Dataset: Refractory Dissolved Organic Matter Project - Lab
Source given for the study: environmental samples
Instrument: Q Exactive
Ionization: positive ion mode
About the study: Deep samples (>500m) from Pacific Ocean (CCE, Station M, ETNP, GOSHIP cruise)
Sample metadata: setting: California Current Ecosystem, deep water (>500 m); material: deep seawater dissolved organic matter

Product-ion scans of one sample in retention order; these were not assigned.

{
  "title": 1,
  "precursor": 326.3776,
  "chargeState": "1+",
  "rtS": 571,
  "peaks": [[238.1128, 5], [326.3771, 999]]
}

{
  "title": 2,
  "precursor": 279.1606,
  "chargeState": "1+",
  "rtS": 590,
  "peaks": [[149.0229, 999], [167.0335, 27], [251.1424, 62]]
}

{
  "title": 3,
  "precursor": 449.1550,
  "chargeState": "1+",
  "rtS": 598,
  "peaks": [[133.0645, 65], [365.0876, 35], [367.1066, 28], [381.0813, 25], [383.0966, 112], [385.1143, 24], [403.1223, 218], [406.1104, 29], [408.1278, 54], [413.1934, 20], [421.1332, 999], [426.1384, 489], [444.1492, 428], [449.1524, 84]]
}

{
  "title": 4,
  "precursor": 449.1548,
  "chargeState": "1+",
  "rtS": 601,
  "peaks": [[111.0803, 21], [133.0644, 230], [139.0753, 20], [237.1092, 34], [367.1072, 34], [381.0826, 23], [383.0963, 164], [393.1037, 21], [401.1089, 33], [403.1225, 258], [406.1161, 29], [408.1265, 38], [413.2309, 48], [421.1333, 999], [426.1390, 273], [444.1491, 212]]
}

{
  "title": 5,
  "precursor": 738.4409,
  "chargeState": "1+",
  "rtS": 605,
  "peaks": [[64.0323, 519], [149.8464, 590], [192.1451, 552], [229.9622, 664], [266.9800, 604], [348.1785, 538], [591.9608, 592], [593.1713, 531], [615.0470, 999], [708.8609, 621], [731.4145, 625]]
}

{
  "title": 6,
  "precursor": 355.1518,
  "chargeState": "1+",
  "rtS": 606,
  "peaks": [[69.0693, 12], [142.9381, 192], [145.1005, 7], [160.9482, 14], [175.0152, 50], [211.1276, 8], [245.0935, 23], [275.1942, 9], [281.1523, 10], [281.1881, 8], [295.1684, 11], [295.2027, 8], [323.1284, 5], [323.1633, 8], [323.1991, 8], [337.2151, 8], [355.1517, 999]]
}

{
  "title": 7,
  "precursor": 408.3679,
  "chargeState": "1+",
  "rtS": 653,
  "peaks": [[55.9144, 51], [64.0424, 49], [67.9359, 51], [85.0354, 55], [87.0435, 146], [89.0594, 100], [99.9649, 61], [120.9500, 52], [133.0853, 132], [145.1873, 58], [174.1038, 98], [178.1185, 55], [273.2518, 60], [317.9622, 52], [345.7368, 66], [382.9117, 61], [408.3629, 999]]
}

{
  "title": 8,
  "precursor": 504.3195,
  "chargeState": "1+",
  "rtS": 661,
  "peaks": [[79.0602, 184], [126.9524, 183], [150.1038, 893], [151.1068, 999], [248.1325, 241], [276.0956, 188], [293.3330, 231], [299.0606, 227], [312.8826, 216], [431.3676, 240], [441.8427, 207], [450.4407, 201], [451.1759, 246]]
}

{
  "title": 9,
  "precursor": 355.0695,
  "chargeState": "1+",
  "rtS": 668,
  "peaks": [[73.0463, 70], [91.0568, 999], [93.0364, 36], [97.1010, 29], [109.0672, 39], [109.1006, 32], [114.0729, 270], [194.8266, 22], [268.9774, 319], [285.0089, 741], [286.9881, 249], [303.0190, 523], [305.0001, 48], [339.0378, 32]]
}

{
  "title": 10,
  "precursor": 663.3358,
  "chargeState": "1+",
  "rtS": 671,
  "peaks": [[103.0311, 13], [121.0920, 14], [217.8085, 15], [219.0988, 50], [253.9002, 14], [331.2200, 21], [338.0445, 15], [342.2819, 16], [409.2438, 16], [439.2014, 139], [443.9908, 14], [495.2642, 656], [499.2137, 14], [543.3868, 29], [551.3274, 238], [578.1675, 13], [607.3970, 34], [663.3323, 999]]
}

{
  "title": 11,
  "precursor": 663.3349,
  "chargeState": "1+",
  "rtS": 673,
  "peaks": [[91.0688, 18], [235.1658, 23], [439.2013, 217], [495.2648, 868], [533.2854, 23], [543.3845, 40], [551.3284, 378], [594.1255, 21], [613.8342, 19], [630.6921, 21], [663.3317, 999]]
}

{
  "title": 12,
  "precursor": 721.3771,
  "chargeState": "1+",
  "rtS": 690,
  "peaks": [[371.1618, 371], [372.1650, 320], [373.1607, 117], [374.1617, 14], [389.1747, 18], [390.1755, 11], [601.4292, 24], [602.4343, 9], [721.3755, 999]]
}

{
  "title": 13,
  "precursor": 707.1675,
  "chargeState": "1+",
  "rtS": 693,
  "peaks": [[75.9669, 60], [94.9549, 63], [114.9500, 58], [200.0417, 76], [253.8945, 70], [257.8189, 81], [274.2874, 60], [307.0921, 62], [367.0696, 66], [371.1631, 104], [482.0315, 65], [519.3580, 64], [707.1688, 999]]
}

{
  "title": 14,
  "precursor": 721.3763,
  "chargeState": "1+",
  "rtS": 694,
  "peaks": [[64.0417, 14], [73.0895, 16], [131.9525, 17], [152.8498, 15], [182.0837, 16], [196.1110, 17], [325.9178, 18], [327.9118, 16], [354.8046, 17], [371.1617, 252], [372.1647, 116], [373.1599, 167], [428.8485, 18], [442.3224, 15], [455.4662, 17], [473.7700, 14], [601.4335, 25], [721.3748, 999]]
}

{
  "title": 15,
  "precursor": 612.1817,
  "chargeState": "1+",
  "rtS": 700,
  "peaks": [[91.0569, 409], [114.0729, 132], [167.0550, 283], [239.0944, 578], [240.0951, 185], [241.0914, 265], [285.0086, 215], [287.0106, 124], [299.0611, 374], [300.0615, 161], [301.0586, 325], [303.0194, 125], [355.0691, 588], [356.0696, 371], [357.0672, 999], [373.0786, 117], [375.0776, 202], [420.9925, 195]]
}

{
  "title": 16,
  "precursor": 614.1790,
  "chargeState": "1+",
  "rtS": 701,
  "peaks": [[91.0567, 333], [167.0547, 298], [169.0522, 196], [239.0940, 335], [240.0948, 226], [241.0916, 461], [287.0070, 281], [299.0603, 172], [301.0578, 402], [305.0163, 159], [355.0701, 164], [356.0710, 218], [357.0664, 999], [358.0658, 461], [359.0641, 638], [375.0760, 208], [422.9927, 147], [471.2376, 150]]
}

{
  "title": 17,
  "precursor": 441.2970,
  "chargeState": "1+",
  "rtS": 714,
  "peaks": [[57.0262, 33], [64.9159, 38], [80.9779, 32], [89.8866, 40], [96.1038, 44], [115.1509, 41], [118.1300, 39], [142.9387, 104], [171.0056, 121], [211.8526, 34], [264.0074, 33], [301.1420, 39], [315.1559, 999], [329.1714, 61], [373.1669, 69], [393.0764, 34]]
}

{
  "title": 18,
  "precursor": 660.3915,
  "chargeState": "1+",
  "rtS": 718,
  "peaks": [[124.0863, 999], [397.1552, 60], [467.2328, 146], [537.3104, 189]]
}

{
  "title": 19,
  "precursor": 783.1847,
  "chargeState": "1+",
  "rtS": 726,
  "peaks": [[645.6655, 6], [781.1855, 50], [783.1837, 999]]
}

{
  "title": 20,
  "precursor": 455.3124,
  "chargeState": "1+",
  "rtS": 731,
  "peaks": [[51.8999, 57], [55.9071, 56], [141.1273, 295], [171.0042, 108], [171.8682, 61], [181.1183, 66], [185.8750, 60], [189.0137, 94], [261.0329, 60], [278.0426, 62], [313.2249, 61], [315.1556, 999], [329.1343, 227], [329.1704, 463], [387.1767, 426], [427.7950, 57]]
}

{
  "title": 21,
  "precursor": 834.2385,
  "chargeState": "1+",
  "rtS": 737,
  "peaks": [[91.0568, 258], [149.0441, 184], [167.0549, 611], [225.0417, 233], [239.0942, 817], [240.0947, 222], [241.0911, 244], [285.0091, 183], [299.0609, 999], [300.0613, 336], [301.0579, 440], [355.0689, 729], [356.0690, 344], [357.0669, 552], [359.0269, 430], [360.0268, 219], [361.0251, 276], [373.0782, 139]]
}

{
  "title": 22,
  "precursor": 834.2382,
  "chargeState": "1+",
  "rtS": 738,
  "peaks": [[91.0569, 265], [167.0549, 623], [221.0834, 163], [225.0422, 294], [239.0943, 903], [240.0948, 230], [241.0918, 178], [285.0087, 180], [299.0608, 999], [300.0618, 363], [301.0583, 414], [355.0689, 805], [356.0698, 425], [357.0670, 530], [359.0269, 396], [360.0286, 206], [361.0262, 272], [373.0794, 174]]
}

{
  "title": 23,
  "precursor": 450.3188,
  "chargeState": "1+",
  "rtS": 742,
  "peaks": [[358.3070, 210], [360.3228, 967], [376.3187, 34], [404.3124, 86], [450.3181, 999]]
}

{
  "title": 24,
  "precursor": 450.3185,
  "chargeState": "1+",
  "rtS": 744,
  "peaks": [[358.3073, 201], [360.3224, 958], [376.3170, 28], [404.3112, 81], [450.3178, 999]]
}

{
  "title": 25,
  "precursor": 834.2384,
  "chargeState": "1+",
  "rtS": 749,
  "peaks": [[91.0566, 217], [167.0549, 480], [225.0417, 228], [239.0941, 706], [240.0941, 154], [241.0931, 139], [285.0085, 213], [299.0609, 999], [300.0610, 296], [301.0583, 343], [303.0217, 135], [355.0689, 721], [356.0705, 275], [357.0668, 364], [359.0274, 470], [360.0287, 150], [361.0262, 201], [373.0835, 145]]
}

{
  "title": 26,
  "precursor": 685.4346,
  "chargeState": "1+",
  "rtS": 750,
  "peaks": [[670.4055, 7], [685.4338, 999]]
}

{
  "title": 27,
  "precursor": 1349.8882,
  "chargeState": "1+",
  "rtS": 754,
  "peaks": [[77.8847, 21], [106.0712, 23], [127.1245, 23], [243.7504, 25], [389.1079, 20], [685.4320, 555], [686.4365, 999], [687.4384, 516], [727.4642, 48], [737.5389, 20], [1075.6914, 23], [1123.0314, 22], [1337.0375, 21]]
}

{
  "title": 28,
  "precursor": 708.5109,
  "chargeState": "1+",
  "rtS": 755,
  "peaks": [[439.2017, 104], [495.2648, 999], [551.3270, 783], [607.3901, 194]]
}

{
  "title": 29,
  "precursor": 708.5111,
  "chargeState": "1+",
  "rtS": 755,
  "peaks": [[439.2021, 77], [495.2650, 900], [551.3272, 999], [552.3317, 21], [607.3895, 344], [663.4530, 53]]
}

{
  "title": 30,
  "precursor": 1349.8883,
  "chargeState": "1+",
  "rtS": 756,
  "peaks": [[52.0456, 23], [90.9277, 24], [120.0040, 28], [125.8435, 25], [162.1835, 28], [242.2881, 35], [349.1433, 29], [495.2509, 24], [633.4673, 30], [633.9430, 26], [685.4344, 549], [686.4366, 999], [687.4402, 494], [723.3027, 25], [926.0228, 26], [929.2830, 25]]
}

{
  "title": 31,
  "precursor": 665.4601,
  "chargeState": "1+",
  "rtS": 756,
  "peaks": [[137.0665, 22], [149.9950, 23], [177.9829, 25], [185.1039, 25], [197.2325, 31], [227.1995, 36], [385.1486, 42], [411.4910, 23], [439.2054, 39], [440.2055, 225], [441.2078, 215], [495.2675, 120], [496.2674, 761], [497.2705, 999], [552.3278, 152], [553.3323, 353], [652.5278, 23], [663.4466, 31]]
}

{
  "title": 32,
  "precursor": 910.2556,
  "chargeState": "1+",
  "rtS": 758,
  "peaks": [[91.0569, 345], [167.0549, 746], [225.0423, 396], [227.0388, 220], [239.0944, 817], [240.0951, 388], [241.0912, 439], [299.0609, 656], [300.0612, 356], [301.0586, 527], [355.0692, 362], [356.0689, 289], [357.0670, 546], [359.0279, 735], [360.0279, 600], [361.0251, 999], [362.0259, 360], [363.0238, 207]]
}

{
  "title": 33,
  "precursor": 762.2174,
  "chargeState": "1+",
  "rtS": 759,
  "peaks": [[91.0569, 404], [149.0444, 197], [167.0549, 645], [169.0514, 230], [239.0942, 370], [240.0950, 193], [241.0915, 320], [299.0608, 748], [300.0614, 543], [301.0582, 999], [302.0587, 298], [357.0680, 202], [359.0271, 280], [360.0280, 289], [361.0249, 748], [362.0255, 250], [363.0231, 240], [417.0333, 202]]
}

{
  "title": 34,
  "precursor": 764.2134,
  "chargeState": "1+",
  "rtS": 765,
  "peaks": [[91.0569, 327], [93.0534, 160], [167.0544, 488], [168.0554, 210], [169.0513, 366], [225.0418, 165], [239.0949, 233], [241.0915, 388], [299.0609, 411], [300.0617, 406], [301.0583, 999], [302.0592, 532], [303.0559, 438], [360.0268, 192], [361.0249, 539], [362.0254, 428], [363.0230, 491], [364.0251, 171]]
}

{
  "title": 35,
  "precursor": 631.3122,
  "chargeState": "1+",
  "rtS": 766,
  "peaks": [[83.0098, 96], [151.0726, 150], [151.1092, 124], [153.0520, 63], [165.0880, 110], [179.1038, 220], [209.1142, 597], [225.0913, 999], [226.1167, 212], [243.1023, 124], [272.1053, 71], [284.1046, 110], [285.1125, 251], [339.1585, 127], [367.1912, 212], [519.1854, 126], [585.5311, 96], [631.3073, 118]]
}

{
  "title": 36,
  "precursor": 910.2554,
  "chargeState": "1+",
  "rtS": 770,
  "peaks": [[91.0568, 372], [149.0444, 223], [167.0548, 644], [225.0418, 424], [239.0942, 766], [240.0947, 329], [241.0913, 473], [299.0610, 592], [300.0619, 359], [301.0587, 545], [355.0688, 359], [356.0697, 236], [357.0672, 518], [359.0282, 667], [360.0277, 492], [361.0251, 999], [362.0253, 325], [363.0209, 221]]
}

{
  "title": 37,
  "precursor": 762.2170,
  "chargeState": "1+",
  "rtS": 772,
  "peaks": [[91.0567, 490], [149.0445, 229], [167.0550, 881], [168.0543, 262], [169.0516, 305], [225.0427, 288], [239.0939, 440], [241.0921, 286], [299.0605, 774], [300.0614, 583], [301.0590, 999], [302.0591, 285], [303.0552, 219], [359.0264, 311], [360.0272, 366], [361.0255, 790], [362.0243, 318], [363.0236, 307]]
}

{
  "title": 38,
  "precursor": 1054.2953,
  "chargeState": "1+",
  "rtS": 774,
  "peaks": [[91.0569, 132], [149.0439, 128], [167.0549, 457], [221.0829, 109], [225.0423, 304], [227.0215, 118], [239.0942, 771], [268.9776, 79], [281.0498, 115], [285.0090, 143], [299.0608, 999], [303.0184, 108], [344.9764, 162], [355.0692, 539], [359.0276, 714], [373.0801, 103], [415.0358, 132], [418.9951, 103]]
}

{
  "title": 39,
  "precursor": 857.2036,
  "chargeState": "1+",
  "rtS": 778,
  "peaks": [[64.9607, 6], [82.9517, 7], [141.8592, 6], [198.8651, 6], [226.8418, 8], [231.1021, 7], [267.1996, 7], [332.9132, 7], [476.5765, 7], [486.6563, 7], [533.4368, 8], [556.4736, 7], [591.3900, 8], [601.4462, 7], [718.8323, 7], [800.5798, 8], [855.2031, 60], [857.2023, 999]]
}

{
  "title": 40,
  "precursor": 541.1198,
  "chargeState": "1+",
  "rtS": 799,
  "peaks": [[66.9466, 15], [70.0865, 17], [89.0351, 16], [102.9413, 14], [127.1349, 14], [132.1335, 27], [149.9916, 17], [166.1226, 16], [223.9221, 15], [256.2622, 48], [283.2834, 23], [284.2850, 26], [300.3074, 16], [311.2960, 18], [337.1363, 38], [432.3018, 17], [541.1187, 999]]
}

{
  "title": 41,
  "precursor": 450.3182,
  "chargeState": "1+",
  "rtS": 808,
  "peaks": [[358.3068, 255], [360.3224, 999], [376.3160, 47], [404.3114, 125], [450.3177, 794]]
}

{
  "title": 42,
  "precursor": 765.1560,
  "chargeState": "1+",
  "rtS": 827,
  "peaks": [[96.8944, 59], [168.1461, 64], [222.7491, 56], [247.9414, 72], [273.7084, 73], [301.0579, 115], [302.0601, 69], [460.4566, 61], [483.2926, 223], [547.3897, 100], [556.6226, 68], [561.4144, 75], [674.4858, 61], [765.1541, 999]]
}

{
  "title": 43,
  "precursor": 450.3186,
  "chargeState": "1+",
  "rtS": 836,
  "peaks": [[57.0554, 32], [62.9449, 21], [174.0934, 20], [192.9633, 23], [210.1866, 21], [220.8731, 22], [319.2983, 35], [321.3502, 21], [336.8058, 47], [339.2196, 31], [354.8127, 21], [358.3069, 255], [360.3227, 999], [376.3207, 52], [404.3116, 113], [422.8051, 31], [450.3217, 757]]
}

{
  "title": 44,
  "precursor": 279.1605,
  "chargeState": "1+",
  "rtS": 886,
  "peaks": [[55.0738, 90], [58.9401, 115], [69.0520, 100], [74.0343, 91], [79.9385, 92], [100.9131, 105], [133.1012, 121], [149.0231, 999], [191.1058, 126], [199.9718, 163], [219.1021, 113], [261.1158, 117], [279.1604, 253]]
}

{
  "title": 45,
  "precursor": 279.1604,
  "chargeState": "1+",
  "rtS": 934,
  "peaks": [[53.0041, 219], [147.0777, 172], [149.0230, 999], [163.0741, 297], [191.1059, 330], [205.0846, 192], [219.1004, 458], [227.7825, 171], [233.1165, 382], [238.1021, 174], [239.1575, 164], [255.1157, 175], [261.1462, 291], [279.1607, 284]]
}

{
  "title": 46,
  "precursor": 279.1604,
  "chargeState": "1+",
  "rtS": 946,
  "peaks": [[76.8906, 184], [97.0737, 179], [137.0434, 173], [149.0231, 999], [167.0335, 402], [191.1063, 320], [201.0903, 216], [205.0846, 324], [205.1212, 330], [208.0139, 174], [219.1010, 509], [219.1369, 303], [222.7686, 177], [233.1164, 305], [233.1526, 189], [261.1115, 306], [261.1830, 228], [279.1611, 536]]
}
